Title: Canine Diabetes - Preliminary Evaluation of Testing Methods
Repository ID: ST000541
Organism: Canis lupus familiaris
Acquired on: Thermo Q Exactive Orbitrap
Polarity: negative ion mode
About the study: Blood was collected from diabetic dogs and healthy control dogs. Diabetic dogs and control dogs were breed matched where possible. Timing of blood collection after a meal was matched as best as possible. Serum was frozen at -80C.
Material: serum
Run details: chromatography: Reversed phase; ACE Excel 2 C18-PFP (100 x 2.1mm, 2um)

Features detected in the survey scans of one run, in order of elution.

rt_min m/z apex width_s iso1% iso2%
9.96 199.0975 8.4e4 3 - -
9.96 290.9941 5.0e4 7 - -
9.97 582.2713 4.2e5 3 35 8
9.97 140.0428 3.8e5 3 - -
9.97 644.2423 8.9e4 5 - -
9.97 84.0086 6.5e4 47 - -
9.97 660.3421 5.8e4 4 - -
9.97 572.2431 5.3e4 3 - -
9.97 225.0215 4.2e4 7 - -
9.97 90.0094 3.8e4 18 - -
9.97 191.0574 3.6e4 29 - -
9.99 214.1445 3.7e5 3 - -
9.99 141.0307 5.9e4 65 - -
9.99 193.0732 3.8e4 25 - -
9.99 93.0342 3.7e4 4 - -
9.99 170.8332 3.7e4 4 - -
10.00 107.0495 3.9e5 3 - -
10.00 405.9915 3.3e5 3 - -
10.00 326.1247 3.1e5 3 - -
10.00 222.1132 2.9e5 4 - -
10.00 817.3919 2.8e5 3 - -
10.00 378.0950 2.4e5 3 - -
10.00 164.8361 2.3e5 3 - -
10.00 407.9880 2.1e5 3 - -
10.00 211.0971 1.2e5 5 - -
10.00 255.1600 7.7e4 2 - -
10.00 158.8466 5.6e4 3 - -
10.00 155.0714 5.5e4 5 - -
10.00 150.0672 5.1e4 24 - -
10.01 416.0936 3.2e5 4 19 -
10.01 228.1602 3.0e5 3 - -
10.01 365.0962 2.1e5 4 - -
10.01 376.1071 1.3e5 4 - -
10.01 426.0493 1.2e5 4 - -
10.01 213.1130 1.2e5 3 - -
10.01 478.0642 1.1e5 4 - -
10.01 193.0902 9.3e4 6 - -
10.01 392.0964 7.3e4 3 - -
10.03 173.1182 4.6e5 4 9 -
10.03 319.1295 4.2e5 4 20 -
10.03 400.0484 4.8e4 4 - -
10.03 92.0834 4.5e4 4 - -
10.03 239.0020 4.5e4 5 - -
10.03 400.0781 4.0e4 4 - -
10.03 484.0824 3.7e4 4 - -
10.04 122.0361 2.3e5 42 - -
10.04 107.0361 2.2e5 62 - -
10.04 136.0517 1.9e5 51 - -
10.04 145.0519 1.7e5 45 - -
10.04 110.0359 1.5e5 62 - -
10.04 163.0626 1.5e5 44 7 -
10.04 498.2897 1.5e5 4 30 -
10.04 124.0516 1.2e5 70 - -
10.04 152.0466 1.1e5 24 - -
10.04 108.0202 9.6e4 44 - -
10.04 98.0245 9.0e4 17 - -
10.04 111.0200 8.9e4 62 - -
10.04 243.0329 8.8e4 5 - -
10.04 239.0916 8.5e4 4 - -
10.04 121.0520 8.3e4 47 - -
10.04 269.1395 6.5e4 5 - -
10.04 132.0568 6.5e4 69 - -
10.04 175.0623 6.2e4 24 - -
10.04 149.0468 6.2e4 10 - -
10.04 118.0411 6.1e4 64 - -
10.04 126.0309 5.5e4 28 - -
10.04 123.0564 5.1e4 69 - -
10.04 166.0622 5.1e4 9 - -
10.04 159.0673 4.6e4 43 - -
10.04 154.0621 4.3e4 23 - -
10.04 99.0197 4.3e4 63 - -
10.04 200.9651 3.8e4 20 - -
10.04 177.0780 3.6e4 43 - -
10.04 120.0204 3.4e4 62 - -
10.05 92.0250 2.1e5 121 - -
10.05 347.2438 2.0e5 3 - -
10.05 140.0468 7.0e4 30 - -
10.05 275.0055 5.1e4 6 - -
10.05 186.0409 4.7e4 3 - -
10.05 232.1009 4.1e4 6 - -
10.07 405.1918 3.5e5 3 - -
10.07 395.1629 2.4e5 3 - -
10.07 253.0175 2.3e5 7 12 -
10.07 473.1792 9.8e4 3 - -
10.07 178.9489 9.2e4 84 - -
10.08 357.1013 4.1e5 6 21 5
10.08 178.0509 3.3e5 4 - -
10.08 417.1840 1.8e5 4 44 -
10.08 134.0610 6.3e4 4 - -
10.08 253.1079 3.9e4 5 - -
10.10 261.9846 4.9e4 6 - -
10.10 313.2020 3.6e4 6 - -
10.11 310.9309 1.1e5 51 - -
10.11 303.1271 6.2e4 5 - -
10.11 690.3167 5.5e4 10 36 -
10.11 137.0357 5.4e4 84 - -
10.11 244.9950 5.1e4 5 - -
10.11 344.6544 4.1e4 9 53 -
10.13 309.1013 9.1e4 5 13 -
10.13 82.0294 3.9e4 64 - -
10.14 143.0355 5.9e4 5 - -
10.14 94.9247 4.0e4 50 - -
10.16 154.8986 3.6e4 50 - -
10.17 166.9243 1.3e5 83 - -
10.17 276.1272 8.3e4 4 - -
10.17 403.1861 7.5e4 3 - -
10.17 231.1001 3.5e4 4 - -
10.18 164.9272 4.1e5 83 - -
10.18 232.9146 7.8e4 50 - -
10.18 320.8863 4.3e4 82 - -
10.20 533.1301 4.0e4 4 - -
10.21 223.0974 5.4e4 4 - -
10.21 399.1940 4.7e4 5 - -
10.23 409.2231 1.1e5 3 - -
10.23 498.2895 7.7e4 5 25 -
10.24 347.2437 1.6e5 3 - -
10.24 159.1026 1.4e5 5 - -
10.24 494.2586 4.7e4 4 31 -
10.24 91.0297 4.1e4 50 - -
10.26 113.9889 1.6e5 483 - -
10.26 378.9182 4.3e4 82 - -
10.26 113.0242 3.3e4 71 - -
10.27 138.0197 2.4e5 6 6 -
10.27 187.0975 2.1e5 3 - -
10.27 143.1077 1.5e5 3 - -
10.27 155.0714 4.7e4 7 - -
10.28 213.1132 2.1e5 4 12 -
10.28 180.0300 3.9e4 10 - -
10.30 264.0124 5.2e4 10 - -
10.30 185.1183 3.4e4 4 - -
10.31 271.1550 6.4e4 3 - -
10.33 225.1132 3.9e5 4 13 -
10.33 186.0560 2.9e5 4 12 -
10.33 169.0866 2.4e5 4 - -
10.33 209.0854 4.9e4 5 - -
10.34 405.2047 3.9e5 4 22 38
10.34 325.2018 1.7e5 4 - -
10.34 499.1861 1.3e5 4 - -
10.34 427.1866 1.3e5 4 - -
10.34 505.2032 1.0e5 4 - -
10.34 195.1025 1.0e5 4 - -
10.34 215.1286 9.7e4 11 - -
10.34 429.1835 4.8e4 5 - -
10.36 327.2178 5.0e4 5 - -
10.38 449.2759 1.2e5 3 - -
10.38 313.2020 7.7e4 3 - -
10.38 162.0561 7.1e4 3 - -
10.38 439.2471 4.2e4 3 - -
10.40 88.0036 8.6e4 65 - -
10.41 373.1688 4.6e5 5 20 20
10.41 448.3068 3.2e5 4 31 -
10.41 211.0975 8.2e4 4 - -
10.41 395.1503 4.4e4 5 - -
10.41 213.1132 3.7e4 4 - -
10.43 215.1287 4.8e5 4 11 -
10.43 237.1111 5.3e4 4 - -
10.44 248.1291 1.9e5 4 - -
10.44 223.0975 6.4e4 5 - -
10.46 98.0245 7.5e4 60 - -
10.47 439.2469 1.6e5 3 24 33
10.47 273.0493 1.5e5 3 - -
10.47 429.2129 9.3e4 3 - -
10.47 287.1503 5.6e4 3 - -
10.47 343.1451 4.7e4 3 - -
10.49 253.1080 2.5e5 3 - -
10.52 353.2332 2.9e5 3 - -
10.52 329.2332 1.4e5 4 21 -
10.52 301.0718 1.3e5 3 - -
10.53 287.1399 1.9e5 3 - -
10.53 661.3593 1.4e5 3 45 -
10.53 265.0175 1.2e5 6 15 -
10.54 181.0870 3.9e5 4 12 -
10.54 104.9537 1.8e5 83 - -
10.54 310.1636 1.6e5 3 - -
10.54 173.1182 1.1e5 4 - -
10.54 128.9597 4.6e4 229 - -
10.54 217.0635 3.9e4 4 - -
10.56 102.9566 4.7e5 83 - -
10.59 439.2468 1.7e5 4 23 37
10.59 210.0408 5.5e4 5 - -
10.59 237.0227 5.0e4 13 - -
10.59 225.0227 4.9e4 5 - -
10.59 337.0388 3.9e4 6 - -
10.60 227.1289 2.3e5 4 15 -
10.60 102.9488 6.2e4 85 - -
10.63 391.2127 1.5e5 3 - -
10.63 169.0870 1.1e5 5 - -
10.63 267.0874 4.3e4 5 - -
10.63 223.0977 4.1e4 4 - -
10.65 236.1292 7.5e4 3 - -
10.65 566.2772 5.1e4 5 30 -
10.66 121.9441 3.9e4 49 - -
10.67 254.0935 2.0e5 4 - -
10.69 115.0400 4.6e5 4 - -
10.69 361.1267 1.7e5 4 - -
10.69 177.0919 1.5e5 3 - -
10.69 237.1131 6.2e4 4 - -
10.69 136.9098 5.3e4 85 - -
10.69 141.0922 4.8e4 4 - -
10.69 162.0675 3.7e4 8 - -
10.71 146.9661 9.6e4 50 - -
10.71 331.1583 7.9e4 6 - -
10.71 90.9801 3.4e4 17 - -
10.73 227.1289 1.7e5 4 - -
10.75 225.1496 1.3e5 4 - -
10.75 195.1024 3.2e4 4 - -
10.76 659.3436 2.5e5 4 - -
10.76 437.2157 2.4e5 4 23 -
10.76 405.2048 1.2e5 4 21 34
10.76 427.1868 4.1e4 4 - -
10.76 239.1289 4.0e4 7 - -
10.76 505.2027 3.9e4 3 - -
10.76 295.0279 3.6e4 5 - -
10.78 674.3215 6.3e4 13 41 -
10.79 566.2767 1.0e5 4 26 -
10.79 351.2176 1.0e5 3 - -
10.79 336.6569 7.7e4 13 - -
10.81 241.1444 3.7e4 8 - -
10.82 180.8996 9.8e4 84 - -
10.82 227.1289 9.7e4 3 - -
10.82 182.8962 3.4e4 51 - -
10.83 146.9386 4.5e5 186 - -
10.83 333.0050 1.6e5 6 15 -
10.83 169.0869 6.9e4 4 - -
10.83 185.0598 4.8e4 5 - -
10.83 144.9432 3.4e4 165 - -
10.86 265.1073 9.5e4 3 - -
10.86 313.1194 8.3e4 3 - -
10.86 164.0841 3.9e4 5 - -
10.88 366.1142 4.8e5 3 13 -
10.88 360.0976 4.5e5 3 16 -
10.88 315.1174 2.9e5 3 16 -
10.88 276.1448 2.8e5 3 - -
10.88 290.0951 1.8e5 3 - -
10.88 157.0639 1.5e5 3 - -
10.88 266.1165 1.4e5 3 - -
10.88 229.1443 1.4e5 3 - -
10.88 326.1276 1.3e5 3 - -
10.88 84.0811 1.3e5 3 - -
10.88 428.0850 1.1e5 3 - -
10.88 376.0695 1.1e5 3 - -
10.88 314.1836 7.3e4 3 - -
10.88 356.0128 6.5e4 3 - -
10.88 328.1154 5.7e4 3 - -
10.88 350.0683 5.7e4 3 - -
10.88 356.0861 5.6e4 3 - -
10.88 434.1012 5.0e4 3 - -
10.88 378.0695 4.7e4 3 - -
10.88 98.9953 4.5e4 3 - -
10.88 268.1133 4.4e4 3 - -
10.88 489.1038 3.7e4 7 - -
10.88 431.2276 3.6e4 5 - -
10.88 444.0583 3.6e4 3 - -
10.88 337.1587 3.3e4 14 - -
10.89 375.1839 3.3e4 9 - -
10.90 187.1339 1.5e5 4 - -
10.92 309.1707 9.3e4 4 - -
10.92 227.1290 5.5e4 4 - -
10.93 180.9730 3.3e5 84 - -
10.93 289.1052 1.5e5 4 - -
10.93 121.9441 5.0e4 31 - -
10.95 397.2205 3.6e5 4 20 -
10.95 129.9758 1.9e5 31 - -
10.95 248.9603 1.7e5 83 - -
10.95 365.2098 1.6e5 4 - -
10.95 546.2968 6.9e4 6 - -
10.95 387.1919 5.7e4 4 - -
10.95 459.1914 5.2e4 4 - -
10.96 341.1424 8.5e4 6 18 -
10.96 203.1289 4.6e4 3 - -
10.99 229.1443 2.8e5 4 9 -
10.99 624.3129 8.2e4 7 - -
10.99 387.1562 7.8e4 4 - -
10.99 395.1823 6.2e4 4 - -
11.00 170.9442 6.8e4 31 - -
11.02 274.8922 5.1e4 4 - -
11.04 188.9332 4.5e4 85 - -
11.05 353.2331 6.3e4 3 - -
11.06 397.2205 3.7e5 3 20 -
11.06 449.2756 3.6e5 5 21 -
11.06 365.2097 1.6e5 3 - -
11.06 439.2466 1.3e5 5 21 31
11.06 459.1912 5.6e4 3 - -
11.06 465.2082 5.4e4 3 - -
11.06 367.2066 5.1e4 3 - -
11.06 387.1922 5.0e4 3 - -
11.08 403.2696 5.9e4 5 - -
11.08 173.1182 4.0e4 12 - -
11.08 357.1737 3.8e4 5 - -
11.11 179.0712 1.5e5 5 - -
11.11 180.0795 9.9e4 5 - -
11.11 251.1287 5.7e4 4 - -
11.11 213.1495 4.7e4 4 - -
11.11 241.1444 4.2e4 10 9 -
11.11 181.0875 3.8e4 5 - -
11.11 239.1288 3.3e4 5 - -
11.14 307.1299 2.7e5 3 - -
11.14 190.0510 9.4e4 3 - -
11.14 375.1172 4.7e4 3 - -
11.15 239.0596 2.0e5 3 - -
11.15 453.2858 1.3e5 3 - -
11.15 407.2799 1.1e5 3 - -
11.15 258.9156 8.2e4 85 - -
11.15 240.0596 3.7e4 3 - -
11.17 298.9428 7.9e4 6 - -
11.17 232.9854 5.5e4 4 - -
11.18 288.1452 2.7e5 3 - -
11.18 214.0722 1.4e5 3 - -
11.20 401.0876 6.4e4 3 - -
11.21 237.0744 1.0e5 4 - -
11.21 125.0972 8.0e4 4 - -
11.21 238.0773 5.7e4 108 - -
11.21 211.1339 5.4e4 4 - -
11.21 299.1862 4.0e4 4 - -
11.23 209.1182 1.2e5 3 - -
11.23 243.1022 5.0e4 3 - -
11.23 185.1183 4.9e4 12 - -
11.23 353.2331 3.4e4 3 - -
11.25 88.9877 1.4e5 5 - -
11.25 393.1667 6.4e4 3 - -
11.25 401.1715 4.8e4 4 - -
11.27 243.1600 1.4e5 4 - -
11.29 227.1288 2.4e5 5 13 -
11.29 251.1288 1.5e5 4 - -
11.29 199.0975 6.2e4 5 - -
11.30 288.1452 2.4e5 3 - -
11.30 214.0721 1.6e5 3 - -
11.30 171.0665 8.8e4 5 - -
11.30 582.3412 4.2e4 4 - -
11.32 290.1973 1.3e5 15 18 -
11.32 187.1339 1.3e5 3 - -
11.32 253.1445 6.4e4 4 - -
11.32 237.1133 4.0e4 5 - -
11.32 272.1865 3.6e4 14 18 -
11.33 188.9515 7.7e4 5 - -
11.33 102.9333 5.4e4 42 - -
11.33 316.9477 5.3e4 31 - -
11.33 90.9332 3.8e4 31 - -
11.34 88.9877 1.8e5 18 - -
11.34 280.1684 4.5e4 14 18 -
11.34 238.9316 4.1e4 31 - -
11.38 359.1897 2.8e5 8 19 4
11.38 119.9470 1.3e5 31 - -
11.38 146.9660 1.3e5 31 - -
11.38 197.9631 8.6e4 31 - -
11.38 145.9417 5.8e4 32 - -
11.38 92.9276 5.8e4 83 - -
11.38 136.8946 5.5e4 31 - -
11.38 82.9536 4.5e4 31 - -
11.38 152.0354 4.1e4 8 - -
11.39 227.1288 9.7e4 7 - -
11.39 355.1580 3.6e4 7 - -
11.39 239.1289 3.4e4 3 - -
11.42 400.0987 4.0e5 3 - -
11.42 91.0547 3.5e5 3 - -
11.42 221.0820 2.7e5 3 - -
11.42 349.1019 2.2e5 4 - -
11.42 310.1295 1.7e5 3 - -
11.42 410.0537 1.7e5 3 - -
11.42 360.1118 1.3e5 3 - -
11.42 462.0690 9.3e4 3 - -
11.42 348.1666 4.7e4 3 - -
11.43 315.1805 1.3e5 2 - -
11.43 224.0618 1.2e5 101 - -
11.43 98.9955 5.1e4 3 - -
11.46 339.1116 4.7e5 3 18 37
11.46 142.0660 3.9e5 3 - -
11.46 433.0929 3.8e5 3 - -
11.46 186.0561 3.5e5 3 - -
11.46 349.1401 3.4e5 3 - -
11.46 439.1095 3.4e5 3 - -
11.46 399.1226 1.5e5 3 - -
11.46 449.0656 1.2e5 3 - -
11.46 164.8360 1.1e5 7 - -
11.46 144.9919 3.7e4 11 - -
11.46 201.1496 3.3e4 2 - -
11.47 126.8810 5.2e4 51 - -
11.47 155.1077 5.0e4 3 - -
11.47 188.9332 4.4e4 99 - -
11.47 148.0516 4.2e4 39 - -
11.48 225.0602 3.6e4 36 - -
11.50 248.9802 3.1e5 3 - -
11.50 243.1600 2.7e5 3 - -
11.50 294.9855 1.3e5 3 - -
11.50 166.9243 9.1e4 63 - -
11.50 98.0244 6.5e4 102 - -
11.51 387.2864 1.3e5 3 - -
11.51 249.1131 4.6e4 3 - -
11.51 277.1441 3.5e4 4 - -
11.54 310.9309 7.8e4 68 - -
11.54 232.9146 5.0e4 59 - -
11.54 375.1942 3.9e4 9 22 -
11.55 164.9272 2.7e5 67 3 -
11.55 119.9470 1.4e5 90 - -
11.55 513.2452 7.2e4 3 - -
11.55 331.2491 6.6e4 4 23 -
11.55 503.2169 4.9e4 3 - -
11.55 121.9441 4.7e4 63 - -
11.57 146.9660 1.4e5 64 - -
11.57 197.9631 1.0e5 63 - -
